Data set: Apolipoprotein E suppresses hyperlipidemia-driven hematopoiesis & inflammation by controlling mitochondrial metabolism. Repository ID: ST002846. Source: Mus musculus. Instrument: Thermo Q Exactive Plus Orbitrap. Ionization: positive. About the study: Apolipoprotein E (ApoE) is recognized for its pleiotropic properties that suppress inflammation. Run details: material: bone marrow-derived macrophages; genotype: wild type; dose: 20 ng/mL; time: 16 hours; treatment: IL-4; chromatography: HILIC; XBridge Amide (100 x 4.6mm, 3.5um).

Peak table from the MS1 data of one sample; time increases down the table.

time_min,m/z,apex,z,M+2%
8.60,389.951,1.5e6,1,23
8.60,356.968,1.4e6,-,-
8.60,152.935,1.2e6,-,-
8.60,292.876,6.4e5,-,-
8.60,454.945,5.7e5,-,-
8.60,487.929,4.7e5,-,-
8.60,440.834,4.3e5,-,-
8.60,136.931,3.6e5,-,-
8.60,286.802,3.3e5,-,-
8.60,294.873,3.3e5,-,-
8.60,358.966,2.7e5,-,-
8.60,552.922,2.6e5,-,-
8.60,188.825,2.5e5,-,-
8.60,601.806,2.3e5,-,-
8.60,359.922,2.1e5,-,-
8.60,390.852,1.8e5,-,-
8.60,86.909,1.7e5,-,-
8.60,603.804,1.6e5,-,-
8.63,116.891,1.8e6,-,-
8.63,126.017,1.0e6,-,-
8.63,156.078,9.7e5,-,-
8.63,438.836,7.7e5,-,-
8.63,136.933,7.4e5,-,-
8.63,479.890,6.1e5,-,-
8.63,294.154,5.6e5,-,-
8.63,118.123,5.6e5,-,-
8.63,536.814,4.7e5,-,-
8.63,367.904,2.8e5,-,-
8.63,84.911,2.8e5,-,-
8.63,139.915,2.8e5,-,-
8.63,164.935,2.7e5,-,-
8.63,585.905,2.5e5,-,-
8.63,636.787,2.5e5,-,-
8.63,351.796,2.2e5,-,-
8.63,488.829,1.6e5,-,-
8.63,261.946,1.6e5,-,-
8.63,243.955,1.6e5,-,-
8.63,456.943,1.6e5,-,-
8.63,129.021,1.4e5,-,-
8.65,136.949,5.5e5,-,-
8.65,122.924,5.3e5,-,-
8.65,136.958,5.1e5,-,-
8.65,136.929,3.8e5,-,-
8.65,514.872,3.1e5,-,-
8.65,329.921,2.5e5,-,-
8.65,176.875,2.5e5,-,-
8.65,234.936,2.4e5,-,-
8.65,734.762,2.4e5,-,-
8.65,79.998,1.9e5,-,-
8.65,266.926,1.5e5,-,-
8.65,201.967,1.5e5,-,-
8.65,79.981,1.1e5,-,-
8.68,414.897,1.5e6,1,35
8.68,375.840,1.3e6,-,-
8.68,312.845,9.1e5,-,-
8.68,264.928,8.9e5,-,-
8.68,136.947,7.6e5,-,-
8.68,318.878,5.5e5,-,-
8.68,284.805,4.8e5,-,-
8.68,136.881,4.8e5,-,-
8.68,602.780,4.5e5,-,-
8.68,136.923,3.4e5,-,-
8.68,634.788,3.1e5,-,-
8.68,186.828,3.1e5,-,-
8.68,410.822,2.6e5,-,-
8.68,201.919,2.5e5,-,-
8.68,136.196,2.4e5,-,-
8.68,137.690,2.1e5,-,-
8.68,185.059,2.0e5,-,-
8.68,198.959,2.0e5,-,-
8.68,606.776,1.9e5,-,-
8.68,370.066,1.7e5,-,-
8.68,394.904,1.5e5,-,-
8.68,205.935,1.3e5,-,-
8.71,373.843,1.8e6,-,-
8.71,196.961,1.6e6,-,-
8.71,724.800,1.4e6,-,-
8.71,408.824,1.4e6,-,-
8.71,756.810,1.4e6,1,65
8.71,789.793,1.2e6,-,-
8.71,208.014,1.2e6,-,-
8.71,471.820,1.0e6,-,-
8.71,318.918,1.0e6,-,-
8.71,201.926,9.8e5,-,-
8.71,434.866,9.5e5,-,-
8.71,504.803,8.9e5,-,-
8.71,726.799,8.8e5,-,-
8.71,512.874,8.7e5,-,-
8.71,303.906,8.3e5,-,-
8.71,401.882,7.9e5,-,-
8.71,392.906,7.1e5,-,-
8.71,473.817,6.9e5,-,-
8.71,791.791,6.9e5,-,-
8.71,532.844,6.7e5,-,-
8.71,506.801,6.5e5,-,-
8.71,854.786,6.3e5,-,-
8.71,822.776,6.2e5,-,-
8.71,569.797,6.1e5,-,-
8.71,499.860,6.1e5,-,-
8.71,821.804,5.6e5,-,-
8.71,220.901,5.3e5,-,-
8.71,362.904,4.9e5,-,-
8.71,597.838,4.9e5,-,-
8.71,571.794,4.5e5,-,-
8.71,630.820,4.4e5,-,-
8.71,667.772,4.2e5,-,-
8.71,610.850,4.1e5,-,-
8.71,121.016,4.1e5,-,-
8.71,669.770,4.1e5,-,-
8.71,214.868,4.0e5,-,-
8.71,577.866,3.9e5,-,-
8.71,138.933,3.9e5,-,-
8.71,824.775,3.8e5,-,-
8.71,604.778,3.6e5,-,-
8.71,695.813,3.4e5,-,-
8.71,164.977,3.3e5,-,-
8.71,204.935,3.2e5,-,-
8.71,662.830,3.2e5,-,-
8.71,538.811,3.0e5,-,-
8.71,700.755,3.0e5,-,-
8.71,210.012,3.0e5,-,-
8.71,889.768,2.8e5,-,-
8.71,279.861,2.8e5,-,-
8.71,481.888,2.7e5,-,-
8.71,282.980,2.7e5,-,-
8.71,377.838,2.6e5,-,-
8.71,112.892,2.5e5,-,-
8.71,245.115,2.5e5,-,-
8.71,508.799,2.5e5,-,-
8.71,236.903,2.4e5,-,-
8.71,702.753,2.4e5,-,-
8.71,732.765,2.3e5,-,-
8.71,675.841,2.2e5,-,-
8.71,765.747,2.1e5,-,-
8.71,202.041,2.1e5,-,-
8.71,305.990,2.1e5,-,-
8.71,760.804,1.9e5,-,-
8.71,728.797,1.9e5,-,-
8.71,94.930,1.9e5,-,-
8.71,320.876,1.7e5,-,-
8.71,83.222,1.6e5,-,-
8.74,140.936,1.8e6,-,-
8.74,234.929,1.1e6,-,-
8.74,234.927,6.9e5,-,-
8.74,79.992,6.8e5,-,-
8.74,165.967,6.3e5,-,-
8.74,79.987,5.6e5,-,-
8.74,332.915,4.6e5,-,-
8.74,887.769,3.8e5,-,-
8.74,77.926,3.8e5,-,-
8.74,856.784,3.7e5,-,-
8.74,136.922,3.6e5,-,-
8.74,80.987,3.2e5,-,-
8.74,793.789,3.1e5,-,-
8.74,140.942,3.1e5,-,-
8.74,490.883,2.8e5,-,-
8.74,80.016,2.6e5,-,-
8.74,98.000,2.2e5,-,-
8.74,201.902,1.6e5,-,-
8.74,234.878,1.5e5,-,-
8.76,136.944,1.4e6,-,-
8.76,201.943,8.5e5,-,-
8.76,165.930,6.2e5,-,-
8.76,79.992,6.1e5,-,-
8.76,201.941,5.8e5,-,-
8.76,136.879,5.3e5,-,-
8.76,136.953,2.1e5,-,-
8.76,564.853,1.9e5,-,-
8.79,80.993,1.8e6,-,-
8.79,401.915,1.8e6,1,28
8.79,625.850,1.2e6,-,-
8.79,499.892,7.7e5,-,-
8.79,723.827,7.4e5,-,-
8.79,564.885,5.2e5,-,-
8.79,376.928,5.1e5,-,-
8.79,627.849,5.0e5,-,-
8.79,823.800,3.9e5,-,-
8.79,302.912,3.9e5,-,-
8.79,597.869,3.8e5,-,-
8.79,223.972,3.8e5,-,-
8.79,289.959,3.7e5,-,-
8.79,193.980,3.2e5,-,-
8.79,279.894,3.1e5,-,-
8.79,466.875,2.7e5,-,-
8.79,79.963,2.3e5,-,-
8.79,167.972,2.3e5,-,-
8.79,79.993,2.1e5,-,-
8.79,378.926,2.0e5,-,-
8.79,234.784,1.9e5,-,-
8.79,281.891,1.9e5,-,-
8.79,457.899,1.7e5,-,-
8.79,387.936,1.6e5,-,-
8.79,79.982,1.6e5,-,-
8.82,191.982,1.5e6,-,-
8.82,328.945,1.4e6,-,-
8.82,466.909,1.0e6,-,-
8.82,201.924,1.0e6,-,-
8.82,529.872,1.0e6,-,-
8.82,305.936,9.1e5,-,-
8.82,690.843,8.4e5,-,-
8.82,652.888,8.1e5,-,-
8.82,614.932,7.7e5,-,-
8.82,453.959,7.2e5,-,-
8.82,576.977,6.7e5,-,-
8.82,531.902,6.7e5,-,-
8.82,202.933,6.7e5,-,-
8.82,370.929,6.5e5,-,-
8.82,692.842,4.0e5,-,-
8.82,164.977,3.9e5,-,-
8.82,126.076,3.7e5,-,-
8.82,201.946,3.6e5,-,-
8.82,368.898,3.4e5,-,-
8.82,654.885,3.2e5,-,-
8.82,317.923,2.7e5,-,-
8.82,279.110,2.5e5,-,-
8.82,144.047,1.5e5,-,-
8.84,127.021,1.8e6,-,-
8.84,539.022,1.3e6,-,-
8.84,253.032,1.2e6,-,-
8.84,446.907,1.0e6,-,-
8.84,285.934,9.0e5,-,-
8.84,127.019,7.8e5,-,-
8.84,108.011,7.8e5,-,-
8.84,416.003,7.2e5,-,-
8.84,544.884,5.0e5,-,-
8.84,288.992,4.3e5,-,-
8.84,383.911,4.0e5,-,-
8.84,385.941,3.9e5,-,-
8.87,122.964,1.7e6,-,-
8.87,287.964,1.7e6,-,-
8.87,98.919,7.0e5,-,-
8.87,125.969,5.5e5,-,-
8.87,70.065,5.4e5,-,-
8.87,194.899,2.9e5,-,-
8.90,336.984,1.4e6,-,-
8.90,161.993,9.6e5,-,-
8.90,222.005,8.1e5,-,-
8.90,500.991,6.3e5,-,-
8.93,227.944,1.6e6,-,-
8.93,162.050,1.5e6,-,-
8.93,584.028,1.4e6,-,-
8.93,309.947,1.2e6,-,-
8.93,335.988,1.2e6,-,-
8.93,176.066,1.0e6,-,-
8.93,344.984,8.0e5,-,-
8.93,242.037,7.6e5,-,-
8.93,324.040,7.6e5,-,-
8.93,748.033,6.5e5,-,-
8.93,287.071,5.4e5,-,-
8.93,450.977,4.8e5,-,-
8.93,247.004,3.9e5,-,-
8.93,335.997,2.2e5,-,-
8.95,164.948,1.7e6,-,-
8.95,104.988,1.5e6,-,-
8.95,711.508,1.0e6,-,-
8.95,793.511,9.0e5,-,-
8.95,104.987,8.4e5,-,-
8.95,670.508,7.8e5,-,-
8.95,217.006,7.4e5,-,-
8.95,834.513,7.0e5,-,-
8.95,123.972,6.4e5,-,-
8.95,244.053,5.1e5,-,-
8.95,172.980,4.9e5,-,-
8.95,104.986,4.9e5,-,-
8.95,258.069,3.8e5,-,-
8.95,810.002,3.7e5,-,-
8.98,299.009,1.4e6,-,-
8.98,105.038,8.6e5,-,-
8.98,629.506,5.8e5,-,-
8.98,326.056,5.5e5,-,-
8.98,268.951,4.9e5,-,-
8.98,545.018,3.9e5,-,-
8.98,488.046,3.5e5,-,-
8.98,176.029,2.3e5,-,-
8.98,408.059,2.2e5,-,-
9.01,574.963,1.2e6,-,-
9.01,205.068,1.1e6,-,-
9.01,229.025,8.3e5,-,-
9.01,187.024,5.3e5,-,-
9.01,203.978,5.2e5,-,-
9.04,736.971,1.6e6,-,-
9.04,818.973,1.1e6,1,48
9.04,432.980,9.2e5,-,-
9.04,764.023,5.7e5,-,-
9.04,381.012,5.4e5,-,-
9.04,187.009,5.4e5,-,-
9.04,463.015,4.7e5,-,-
9.04,188.191,2.8e5,-,-
9.04,627.020,2.5e5,-,-
9.06,254.983,1.7e6,-,-
9.06,285.056,1.5e6,-,-
9.06,65.013,9.4e5,-,-
9.06,667.989,5.1e5,-,-
9.09,66.333,1.5e6,-,-
9.09,269.018,1.2e6,-,-
9.09,186.899,7.4e5,-,-
9.09,268.834,7.3e5,-,-
9.09,514.967,7.1e5,-,-
9.09,104.952,6.8e5,-,-
9.09,351.030,5.8e5,-,-
9.09,433.044,5.2e5,-,-
9.09,582.994,5.1e5,-,-
9.09,573.969,4.1e5,-,-
9.09,746.999,3.8e5,-,-
9.09,75.555,2.2e5,-,-
9.09,64.021,2.1e5,-,-
9.09,70.889,1.7e5,-,-
9.12,268.975,9.7e5,-,-
9.12,186.982,8.1e5,-,-
9.12,737.973,3.9e5,-,-
9.12,104.983,3.0e5,-,-
9.12,432.667,2.6e5,-,-
9.12,66.444,2.5e5,-,-
9.14,225.034,1.5e6,-,-
9.14,105.032,6.7e5,-,-
9.14,203.053,5.9e5,-,-
9.14,190.003,2.0e5,-,-
9.14,84.667,1.6e5,-,-
9.17,84.556,1.4e6,-,-
9.17,432.973,1.3e6,-,-
9.17,749.990,5.8e5,-,-
9.17,738.968,5.4e5,-,-
9.17,146.081,3.7e5,-,-
9.17,66.445,3.4e5,-,-
9.17,106.086,3.3e5,-,-
9.17,188.003,3.2e5,-,-
9.17,128.750,3.0e5,-,-
9.17,62.486,2.1e5,-,-
9.17,145.953,1.8e5,-,-
9.17,169.752,1.4e5,-,-
9.20,128.068,9.9e5,-,-
9.20,63.997,7.5e5,-,-
9.20,146.013,5.4e5,-,-
9.20,104.980,5.0e5,-,-
9.20,600.018,4.8e5,-,-
9.23,64.014,1.2e6,-,-
9.23,64.035,7.3e5,-,-
9.23,187.093,7.3e5,-,-
9.23,269.048,5.2e5,-,-
9.23,64.010,4.3e5,-,-
9.23,351.251,3.2e5,-,-
9.23,105.054,2.2e5,-,-
9.25,803.520,5.6e5,-,-
9.25,682.020,4.4e5,-,-
9.25,551.331,2.5e5,-,-
9.25,89.111,1.9e5,-,-
9.28,845.022,1.6e6,-,-
9.28,749.490,1.0e6,-,-
9.28,186.979,5.5e5,-,-
9.28,708.989,5.3e5,-,-
9.28,831.993,4.6e5,-,-
9.28,188.194,3.2e5,-,-
9.28,105.030,2.5e5,-,-
9.28,350.926,2.2e5,-,-
9.31,597.512,1.3e6,-,-
9.31,186.967,6.7e5,-,-
9.31,64.010,6.6e5,-,-
9.31,268.951,6.3e5,-,-
9.31,187.026,5.7e5,-,-
9.31,104.981,5.6e5,-,-
9.31,762.518,5.5e5,-,-
9.31,105.004,5.1e5,-,-
9.31,544.985,3.3e5,-,-
9.31,84.668,1.9e5,-,-
9.33,84.557,1.3e6,-,-
9.33,105.046,1.0e6,-,-
9.33,75.444,1.0e6,-,-
9.33,93.668,7.8e5,-,-
9.33,84.555,6.9e5,-,-
9.33,597.059,6.6e5,-,-
9.33,93.666,4.7e5,-,-
9.33,64.023,3.8e5,-,-
9.33,89.112,2.3e5,-,-
9.36,351.019,1.0e6,-,-
9.36,433.029,8.1e5,-,-
9.36,708.489,7.4e5,-,-
9.36,556.510,6.5e5,-,-
9.36,515.039,6.4e5,-,-
9.36,171.149,2.3e5,-,-
9.39,639.015,9.8e5,-,-
9.39,105.039,9.1e5,-,-
9.39,728.499,7.1e5,-,-
9.39,80.000,2.0e5,-,-
9.39,70.889,1.6e5,-,-
9.41,436.012,5.8e5,-,-
9.41,266.955,4.7e5,-,-
9.41,148.023,4.5e5,-,-
9.41,271.066,4.1e5,-,-
9.41,185.810,3.9e5,-,-
9.41,188.191,3.7e5,-,-
9.44,789.991,1.7e6,1,-
9.44,885.022,9.6e5,-,-
9.44,626.486,7.1e5,-,-
9.44,469.328,4.1e5,-,-
9.44,597.074,2.7e5,-,-
9.47,830.992,1.6e6,-,-
9.47,518.015,6.1e5,-,-
9.47,585.985,5.3e5,-,-
9.47,573.990,2.2e5,-,-
9.50,721.018,1.4e6,-,-
